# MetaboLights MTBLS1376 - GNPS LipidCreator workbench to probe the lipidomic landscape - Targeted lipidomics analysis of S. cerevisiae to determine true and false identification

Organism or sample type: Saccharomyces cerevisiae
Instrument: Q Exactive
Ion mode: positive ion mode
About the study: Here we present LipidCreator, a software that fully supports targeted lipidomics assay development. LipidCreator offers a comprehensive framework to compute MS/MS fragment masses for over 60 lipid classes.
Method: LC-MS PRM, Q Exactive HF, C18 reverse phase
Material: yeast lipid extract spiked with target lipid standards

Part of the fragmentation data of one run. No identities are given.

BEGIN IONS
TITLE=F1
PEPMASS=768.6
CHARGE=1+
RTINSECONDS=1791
57.8 3
63.0 4
65.6 3
65.6 3
74.4 3
77.8 3
92.9 4
145.1 3
163.9 3
167.4 3
188.6 4
212.0 100
213.4 4
325.2 4
376.1 3
376.8 46
394.9 7
474.8 34
END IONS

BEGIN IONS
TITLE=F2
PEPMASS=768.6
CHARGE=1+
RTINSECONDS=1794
55.5 7
60.0 6
65.0 6
65.0 6
65.0 6
89.1 6
145.1 6
145.5 6
236.3 7
376.8 100
382.7 6
383.5 6
394.9 29
455.5 6
474.8 68
487.3 6
712.9 7
713.0 16
END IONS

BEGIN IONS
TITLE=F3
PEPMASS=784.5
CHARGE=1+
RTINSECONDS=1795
65.0 6
67.7 7
84.4 7
84.4 7
103.6 7
128.3 6
128.5 7
132.5 7
163.4 7
194.6 6
245.0 8
303.5 18
386.1 7
392.8 100
538.0 7
557.7 7
597.1 6
713.0 28
END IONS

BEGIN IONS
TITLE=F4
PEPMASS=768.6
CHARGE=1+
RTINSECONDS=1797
56.6 5
64.5 6
66.1 5
88.4 6
88.4 7
91.5 6
118.1 5
218.0 6
224.9 6
261.3 6
303.5 33
376.8 100
394.9 23
448.4 6
474.8 65
579.1 6
712.8 6
712.9 24
END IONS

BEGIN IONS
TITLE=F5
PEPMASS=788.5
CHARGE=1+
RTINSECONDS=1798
57.3 4
58.3 5
60.6 5
66.9 4
67.1 5
71.3 5
82.6 5
107.6 4
136.8 5
137.4 5
156.2 4
205.5 4
212.0 32
212.0 100
227.7 5
282.5 5
303.5 18
374.2 5
END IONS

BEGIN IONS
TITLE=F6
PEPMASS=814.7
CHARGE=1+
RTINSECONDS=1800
57.3 6
59.3 6
59.3 7
62.6 7
70.8 7
77.1 7
77.2 8
81.2 6
105.3 7
118.6 7
169.9 7
211.7 80
211.7 100
303.5 27
442.2 7
706.4 7
763.1 8
799.6 9
END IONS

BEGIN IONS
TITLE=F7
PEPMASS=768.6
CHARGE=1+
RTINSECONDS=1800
58.2 7
65.5 8
65.5 7
65.6 8
68.3 8
115.0 8
144.9 7
261.0 7
281.0 6
303.5 32
313.7 7
376.8 100
394.9 13
474.8 90
494.1 7
659.9 7
712.9 22
753.9 7
END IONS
